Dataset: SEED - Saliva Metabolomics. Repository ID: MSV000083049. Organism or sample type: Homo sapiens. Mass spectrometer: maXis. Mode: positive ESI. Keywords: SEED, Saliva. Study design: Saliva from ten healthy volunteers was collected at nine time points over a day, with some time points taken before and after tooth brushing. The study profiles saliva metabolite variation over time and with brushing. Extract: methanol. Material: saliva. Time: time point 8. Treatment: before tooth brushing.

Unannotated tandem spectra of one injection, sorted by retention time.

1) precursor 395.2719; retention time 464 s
**>50%** 349.2670
**15-50%** 350.2716	395.2701
**<15%** 184.0757	351.2702	379.3133

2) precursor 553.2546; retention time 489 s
**>50%** 553.2534
**15-50%** 550.6275
**<15%** 98.9850	173.0193	184.0740	419.1801	420.1858	551.6255

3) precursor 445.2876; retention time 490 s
**>50%** 399.2813
**15-50%** 400.2861	445.2883
**<15%** 370.2567	371.2564	401.2869	402.2891

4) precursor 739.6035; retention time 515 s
**>50%** 381.2965
**15-50%** 184.0732	382.3005
**<15%** 383.3029

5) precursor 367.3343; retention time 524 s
**>50%** 95.0859	105.0695	135.1165	145.1010	147.1210	173.1322
**15-50%** 107.0851	143.0852	159.1191	184.0740	199.1468	351.2865

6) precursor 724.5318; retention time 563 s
**>50%** 337.2747	724.5349
**15-50%** 184.0728	721.4808	721.5356	722.4896
**<15%** 95.0866	123.1182	142.9385	294.3165	307.2945	310.3070	338.2762	339.2883	392.2931	469.2769	580.5298	722.5482

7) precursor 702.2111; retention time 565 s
**>50%** 355.0697
**15-50%** 184.0731	223.0639	225.0437	266.9989	281.0504	285.0091	299.0620	341.0174	356.0699	357.0674	359.0285	371.1000	429.0881
**<15%** 167.0555	224.0646	300.0628	360.0271

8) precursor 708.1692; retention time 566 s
**>50%** 184.0734	708.1660
**15-50%** 357.0655
**<15%** 223.0639	224.0639	225.0619	268.9983	286.0086	300.0599	301.0616	302.0584	355.0665	356.0709	358.0650	360.0285	361.0264	373.1186	431.0882

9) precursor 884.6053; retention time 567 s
**>50%** 884.6050
**<15%** 264.2697

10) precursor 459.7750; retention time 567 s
**>50%** 264.2683
**15-50%** 265.2712	339.2079
**<15%** 97.0282	160.9745	170.9629	175.0149	186.0195	188.9660	212.0581	218.9790	236.9920	238.9874	252.2708	279.0032	282.2793	341.2032	410.2193

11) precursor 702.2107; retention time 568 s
**>50%** 184.0740	355.0686
**15-50%** 223.0634	281.0511	285.0095	299.0611	356.0716	359.0292	371.1004	429.0879
**<15%** 149.0446	224.0611	225.0419	264.2682	266.9963	341.0195	357.0663	360.0294

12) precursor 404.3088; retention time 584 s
**>50%** 377.2978
**15-50%** 378.3018	404.3091
**<15%** 155.0066	184.0727	264.2694	283.2571	284.2673	379.3009

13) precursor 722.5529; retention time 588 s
**>50%** 722.5529
**<15%** 184.0738	185.0768	284.2979	361.2721	538.5186	539.5220	540.5261	557.5327

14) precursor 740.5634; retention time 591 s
**>50%** 740.5638
**<15%** 149.0455	184.0739	185.0760	221.0839	225.0451	239.0961	264.2670	281.0534	299.0614	341.0197	355.0701	359.0309	415.0355	598.5179	601.5181	602.5176	603.5374

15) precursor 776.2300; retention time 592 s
**>50%** 355.0695
**15-50%** 184.0737	223.0633	281.0515	285.0098	299.0617	341.0173	356.0706	357.0676	359.0279	371.1014	429.0877
**<15%** 225.0428	297.0825	300.0628	360.0279	372.1020	430.0898

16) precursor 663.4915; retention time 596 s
**>50%** 663.4924
**15-50%** 184.0737
**<15%** 101.0710	128.0290	264.2679	282.2823	284.8103	311.2900	312.2967	421.2645	422.2642	435.2851	522.4880	576.4554	577.4604	645.4732	660.5910	661.5043

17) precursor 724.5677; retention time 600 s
**>50%** 724.5687
**<15%** 184.0731

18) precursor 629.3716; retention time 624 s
**>50%** 629.3732
**<15%** 223.0625	224.0697	225.0442	253.1444	255.1127	267.0006	285.0079	295.1474	299.0612	355.0655	357.0695	497.2772	546.4819	585.5340	586.5406	626.5389	627.5432

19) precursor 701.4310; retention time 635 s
**>50%** 645.3668
**15-50%** 646.3701
**<15%** 228.1449	285.0099	341.0160	355.0693	359.0261	371.0972	497.2682	647.3717	648.3738	698.6407	699.5830	699.6326	701.4266

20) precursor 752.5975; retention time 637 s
**>50%** 752.6005
**<15%** 80.9488	184.0715	361.2718	392.2880	609.4915	749.6804

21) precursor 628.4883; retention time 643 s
**>50%** 560.5001
**15-50%** 561.5040
**<15%** 223.0624	356.0685	359.0319	562.5099

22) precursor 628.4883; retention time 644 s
**>50%** 560.5009
**15-50%** 561.5026
**<15%** 223.0627	355.0659	562.5084

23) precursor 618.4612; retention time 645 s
**>50%** 560.5005
**15-50%** 540.0036	561.5013	615.5001
**<15%** 80.9482	331.9531	413.9753	415.9705	455.9872	477.9902	478.9673	558.0161	615.5706	616.5786

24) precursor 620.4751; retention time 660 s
**>50%** 562.5159
**15-50%** 563.5151
**<15%** 80.9482	82.9441	352.9407	393.9715	413.9770	455.9837	475.9926	477.9911	540.0081	541.0046	558.0151	564.5233	617.4651	618.5028

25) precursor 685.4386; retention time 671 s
**>50%** 615.4951	685.4343
**15-50%** 616.4993
**<15%** 90.9782	164.0113	237.1130	543.4351	609.4065	617.5093	620.4394	683.4373	683.5236	683.5970

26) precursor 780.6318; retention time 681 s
**>50%** 780.6316
**<15%** 184.0722	223.0647	285.0174	355.0723	357.0633	641.5073

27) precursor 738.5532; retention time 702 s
**>50%** 738.5552
**<15%** 117.0907	173.1546	311.3296	369.3710	617.5117	736.6705

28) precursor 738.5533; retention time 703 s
**>50%** 738.5547
**<15%** 551.3176	669.5539

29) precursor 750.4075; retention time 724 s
**>50%** 709.3813	711.3805
**15-50%** 710.3848	712.3834
**<15%** 713.3853

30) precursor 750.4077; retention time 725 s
**>50%** 709.3804	710.3848	711.3804
**15-50%** 712.3832
**<15%** 693.3525	713.3863

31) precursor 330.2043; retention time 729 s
**>50%** 124.0873	165.1148
**15-50%** 148.0870	166.0973	207.1244
**<15%** 83.0602	91.0568	107.0609	125.0705	125.0910	149.0898	189.1164	190.1006	206.1438	208.1262	230.1400	231.1229	248.1561
